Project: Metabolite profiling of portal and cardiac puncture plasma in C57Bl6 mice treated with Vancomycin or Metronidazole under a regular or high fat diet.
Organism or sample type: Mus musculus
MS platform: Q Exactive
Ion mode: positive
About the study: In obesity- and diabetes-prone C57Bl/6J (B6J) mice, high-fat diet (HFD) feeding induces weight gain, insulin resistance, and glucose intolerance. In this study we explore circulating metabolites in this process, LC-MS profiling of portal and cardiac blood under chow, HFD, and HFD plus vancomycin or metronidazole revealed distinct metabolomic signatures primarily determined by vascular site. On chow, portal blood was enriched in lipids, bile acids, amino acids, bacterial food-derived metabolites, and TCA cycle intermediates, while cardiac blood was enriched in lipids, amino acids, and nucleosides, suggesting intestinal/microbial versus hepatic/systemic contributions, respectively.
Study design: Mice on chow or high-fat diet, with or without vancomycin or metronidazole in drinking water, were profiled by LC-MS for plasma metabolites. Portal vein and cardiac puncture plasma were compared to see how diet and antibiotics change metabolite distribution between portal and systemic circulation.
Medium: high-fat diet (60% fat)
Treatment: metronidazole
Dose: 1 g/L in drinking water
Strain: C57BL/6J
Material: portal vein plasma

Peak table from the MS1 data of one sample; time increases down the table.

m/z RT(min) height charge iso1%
344.226 7.18 2.5e5 1 16
781.612 7.18 2.4e5 - -
176.065 7.19 1.4e6 - -
757.614 7.19 9.0e5 1 46
760.633 7.20 6.4e5 1 25
789.668 7.20 5.3e5 1 18
273.088 7.20 5.2e5 - -
774.649 7.20 4.1e5 1 24
158.099 7.20 2.2e5 - -
133.104 7.20 2.6e6 - -
166.052 7.21 1.0e6 - -
102.127 7.21 2.4e6 - -
788.665 7.21 1.8e6 - -
759.630 7.22 1.3e6 - -
147.076 7.22 4.8e5 1 8
745.615 7.22 2.0e5 - -
192.158 7.22 1.9e5 - -
727.568 7.22 5.1e5 1 46
397.127 7.22 1.6e5 - -
312.038 7.22 2.8e5 1 16
87.099 7.23 5.1e5 - -
244.051 7.23 1.8e5 - -
729.584 7.23 1.4e6 1 47
329.140 7.23 3.0e5 1 15
751.565 7.23 2.9e5 - -
114.091 7.24 7.5e5 - -
123.091 7.24 4.3e5 - -
102.127 7.24 2.2e6 - -
731.600 7.25 2.3e6 1 46
753.581 7.25 4.1e5 1 44
717.584 7.27 3.0e5 1 49
123.091 7.27 9.1e5 1 8
116.106 7.28 5.2e5 - -
314.230 7.28 2.7e5 1 20
214.084 7.28 1.9e5 - -
114.091 7.29 1.4e6 1 7
78.284 7.29 2.9e5 - -
171.148 7.29 2.1e6 - -
90.976 7.29 5.0e5 - -
443.295 7.29 3.2e5 1 22
116.106 7.30 2.3e6 - -
184.072 7.30 5.5e5 - -
78.284 7.30 3.4e5 - -
130.108 7.30 2.4e5 - -
78.283 7.30 2.1e5 - -
78.173 7.31 6.9e5 - -
78.171 7.31 5.2e5 - -
236.163 7.31 2.3e5 1 19
86.096 7.31 8.6e5 - -
741.523 7.31 1.7e5 1 44
726.052 7.32 2.4e5 - -
719.564 7.32 2.5e5 1 43
696.432 7.32 1.8e5 1 37
165.113 7.32 1.8e5 1 9
399.243 7.33 1.4e6 2 32
357.233 7.33 2.5e5 1 5
689.553 7.33 1.6e6 1 41
780.451 7.33 2.9e5 1 43
390.730 7.33 2.0e5 2 43
675.537 7.35 4.1e5 1 41
723.535 7.36 1.0e6 1 47
793.537 7.36 5.5e5 1 43
401.721 7.36 3.4e5 2 39
102.127 7.36 2.4e6 - -
785.406 7.36 2.0e5 1 38
711.535 7.36 1.0e6 1 37
779.521 7.36 2.1e5 1 29
404.198 7.36 1.7e5 - -
310.199 7.37 1.8e5 - -
697.519 7.38 7.6e5 1 42
765.505 7.38 2.0e5 1 41
771.345 7.38 5.8e5 - -
737.853 7.38 3.0e5 - -
242.924 7.38 2.2e5 - -
237.074 7.38 1.8e5 - -
122.080 7.38 1.6e5 - -
185.114 7.39 5.0e5 - -
296.941 7.39 4.1e5 - -
78.094 7.39 3.2e5 - -
635.373 7.39 3.1e5 - -
90.973 7.40 8.7e5 - -
160.967 7.40 6.9e5 - -
105.042 7.40 6.3e5 - -
772.848 7.40 3.5e5 - -
78.092 7.40 1.8e5 - -
500.902 7.40 7.6e5 - -
101.003 7.40 3.4e5 - -
157.083 7.40 2.1e5 - -
90.970 7.40 1.8e5 - -
90.972 7.40 4.5e5 - -
70.539 7.40 2.2e5 - -
363.927 7.41 2.5e6 1 38
736.851 7.41 2.4e6 - -
236.070 7.41 1.5e6 - -
90.979 7.41 9.1e5 - -
600.878 7.41 5.0e5 - -
70.540 7.41 3.8e5 - -
85.648 7.41 2.3e5 - -
668.865 7.41 1.7e6 - -
202.179 7.41 6.5e5 - -
568.889 7.41 6.2e5 - -
270.976 7.41 3.4e5 - -
639.765 7.41 1.7e5 - -
295.940 7.42 1.2e6 - -
669.366 7.42 4.0e5 - -
130.085 7.42 3.3e5 - -
304.057 7.42 2.0e5 - -
737.352 7.42 7.3e5 - -
277.096 7.42 2.2e5 - -
259.073 7.43 1.7e5 - -
703.358 7.43 4.7e5 - -
499.902 7.44 2.0e6 - -
132.002 7.44 1.7e6 - -
636.875 7.44 4.9e5 - -
203.222 7.44 2.1e5 - -
135.002 7.44 6.1e5 - -
199.989 7.44 3.5e5 - -
372.043 7.44 1.7e5 - -
146.092 7.44 2.3e5 - -
669.866 7.44 2.0e5 - -
159.941 7.44 1.7e5 - -
630.442 7.46 3.2e5 1 47
343.067 7.47 5.4e5 - -
299.104 7.47 1.4e6 1 17
321.085 7.47 5.3e5 1 16
411.054 7.47 2.1e5 - -
479.042 7.47 1.6e5 - -
261.129 7.48 3.1e5 - -
118.064 7.48 1.7e5 - -
164.067 7.48 2.8e5 - -
140.999 7.48 2.4e5 - -
173.077 7.48 8.6e5 1 6
104.106 7.49 1.4e6 - -
217.103 7.49 6.1e5 1 7
103.086 7.49 2.4e5 - -
628.426 7.49 2.1e5 1 36
168.037 7.49 1.8e5 - -
145.108 7.49 1.1e6 1 9
118.122 7.49 2.8e5 - -
126.136 7.50 7.2e5 - -
104.106 7.51 2.0e6 - -
140.999 7.51 2.6e5 - -
501.984 7.51 4.7e5 1 17
379.246 7.51 2.6e5 2 38
606.445 7.51 1.6e5 1 40
80.130 7.52 9.0e5 - -
366.010 7.52 6.0e5 1 13
423.734 7.52 2.5e5 2 47
242.924 7.52 2.4e5 - -
569.971 7.52 2.1e5 - -
433.997 7.52 7.0e5 1 10
142.085 7.52 3.8e5 1 10
573.057 7.52 2.0e5 - -
283.124 7.52 1.7e5 - -
261.143 7.52 4.5e5 - -
437.083 7.52 3.1e5 1 13
230.036 7.53 1.8e6 1 7
369.096 7.53 1.4e6 1 11
602.412 7.53 4.2e5 1 36
222.147 7.53 3.8e5 1 14
505.070 7.53 2.8e5 - -
203.076 7.53 1.6e5 - -
141.065 7.53 2.1e6 - -
301.109 7.53 1.1e6 1 13
580.430 7.53 7.6e5 1 35
178.992 7.53 2.4e5 - -
421.256 7.54 1.1e6 2 40
440.169 7.54 3.3e5 1 19
178.023 7.54 2.2e5 - -
119.083 7.54 2.0e5 - -
127.139 7.54 9.1e5 1 7
238.086 7.54 4.1e5 1 6
174.123 7.54 3.3e5 - -
309.159 7.55 4.5e5 1 15
123.055 7.55 2.7e5 - -
306.073 7.56 8.3e5 - -
377.146 7.56 6.4e5 1 11
125.129 7.56 4.9e5 - -
572.367 7.56 4.2e5 1 31
592.333 7.56 4.1e5 1 40
786.593 7.56 2.9e5 - -
758.562 7.56 2.5e5 1 47
448.219 7.56 2.4e5 1 18
594.349 7.56 1.7e5 1 46
130.086 7.56 1.0e6 - -
127.086 7.56 2.2e5 - -
600.396 7.57 1.7e5 1 29
578.414 7.57 2.9e5 1 35
658.304 7.58 3.7e5 1 33
590.317 7.58 2.6e6 1 32
118.122 7.59 1.3e6 1 8
470.157 7.59 3.0e5 1 18
140.999 7.59 2.9e5 - -
180.068 7.59 1.7e5 - -
164.929 7.59 2.3e6 - -
148.096 7.59 1.2e6 1 8
402.169 7.59 1.0e6 1 18
606.291 7.59 2.8e5 1 30
216.983 7.59 1.9e5 - -
463.269 7.59 1.6e5 - -
